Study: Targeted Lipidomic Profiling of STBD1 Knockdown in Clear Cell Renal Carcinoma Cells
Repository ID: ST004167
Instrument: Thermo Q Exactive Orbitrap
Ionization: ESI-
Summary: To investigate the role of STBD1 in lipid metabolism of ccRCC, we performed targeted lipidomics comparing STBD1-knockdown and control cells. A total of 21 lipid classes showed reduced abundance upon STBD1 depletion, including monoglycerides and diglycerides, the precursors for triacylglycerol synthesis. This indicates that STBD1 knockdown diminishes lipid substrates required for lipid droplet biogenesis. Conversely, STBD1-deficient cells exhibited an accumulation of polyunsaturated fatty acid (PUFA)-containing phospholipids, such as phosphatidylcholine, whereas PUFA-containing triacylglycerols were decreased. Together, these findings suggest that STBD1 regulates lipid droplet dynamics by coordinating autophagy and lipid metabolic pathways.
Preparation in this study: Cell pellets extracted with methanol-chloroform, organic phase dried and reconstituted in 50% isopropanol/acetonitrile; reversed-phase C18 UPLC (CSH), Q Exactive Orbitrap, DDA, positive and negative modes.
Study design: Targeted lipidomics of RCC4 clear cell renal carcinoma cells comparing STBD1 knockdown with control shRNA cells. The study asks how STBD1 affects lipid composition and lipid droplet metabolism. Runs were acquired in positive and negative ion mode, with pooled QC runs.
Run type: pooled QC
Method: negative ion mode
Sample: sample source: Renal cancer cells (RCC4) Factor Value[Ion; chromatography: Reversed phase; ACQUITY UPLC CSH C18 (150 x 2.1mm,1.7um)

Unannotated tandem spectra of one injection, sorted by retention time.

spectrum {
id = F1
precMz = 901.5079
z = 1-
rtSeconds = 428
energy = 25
# ProductMz  I(rel)
152.9947  118
185.8744  111
241.0103  110
247.8233  100
253.2172  162
281.2489  244
435.4913  105
464.3186  177
642.4783  113
833.5239  1000
}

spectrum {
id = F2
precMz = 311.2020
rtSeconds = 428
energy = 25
# ProductMz  I(rel)
138.9894  58
146.9606  92
149.0967  187
166.1365  68
174.9555  1000
207.2627  55
311.1989  883
}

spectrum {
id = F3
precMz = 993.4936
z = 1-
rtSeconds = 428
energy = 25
# ProductMz  I(rel)
83.8742  179
241.0110  353
278.2764  183
303.2320  356
434.5042  223
484.4611  197
857.5219  1000
947.6137  217
}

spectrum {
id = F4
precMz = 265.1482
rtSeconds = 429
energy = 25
# ProductMz  I(rel)
96.9584  106
202.9341  77
219.8463  99
265.1479  1000
}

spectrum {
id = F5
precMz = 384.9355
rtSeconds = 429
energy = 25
# ProductMz  I(rel)
94.9994  64
112.1380  60
112.9844  1000
180.9731  61
293.3034  58
327.2144  53
}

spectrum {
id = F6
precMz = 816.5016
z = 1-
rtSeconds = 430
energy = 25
# ProductMz  I(rel)
110.8896  59
112.9843  1000
132.0888  58
180.2336  65
330.6560  71
787.4849  75
}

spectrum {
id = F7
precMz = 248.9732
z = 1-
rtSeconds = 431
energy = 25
# ProductMz  I(rel)
112.9844  16
248.9732  1000
}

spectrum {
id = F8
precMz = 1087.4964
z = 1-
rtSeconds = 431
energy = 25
# ProductMz  I(rel)
92.1242  75
112.9845  128
241.0117  217
281.2485  100
330.9821  224
398.9689  192
579.2984  103
694.4724  87
883.5358  1000
}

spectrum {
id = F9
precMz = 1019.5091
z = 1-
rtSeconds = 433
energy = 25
# ProductMz  I(rel)
152.9951  93
241.0116  317
281.2485  214
297.0358  66
303.2337  292
417.2415  111
492.3673  60
579.2898  157
883.3591  70
883.5327  1000
}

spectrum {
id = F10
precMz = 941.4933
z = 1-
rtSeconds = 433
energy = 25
# ProductMz  I(rel)
241.0116  205
281.2475  110
303.2334  109
417.2429  106
516.3923  125
579.2933  158
802.1340  109
883.5328  1000
908.7394  107
}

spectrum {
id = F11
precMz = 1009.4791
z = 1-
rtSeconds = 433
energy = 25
# ProductMz  I(rel)
112.8428  259
112.8593  199
241.0106  196
502.8097  240
579.2931  300
883.5388  1000
}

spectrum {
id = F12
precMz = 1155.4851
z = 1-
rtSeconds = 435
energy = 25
# ProductMz  I(rel)
96.8534  208
230.0454  226
303.2305  250
330.9812  580
396.0641  201
398.9663  1000
883.5352  958
}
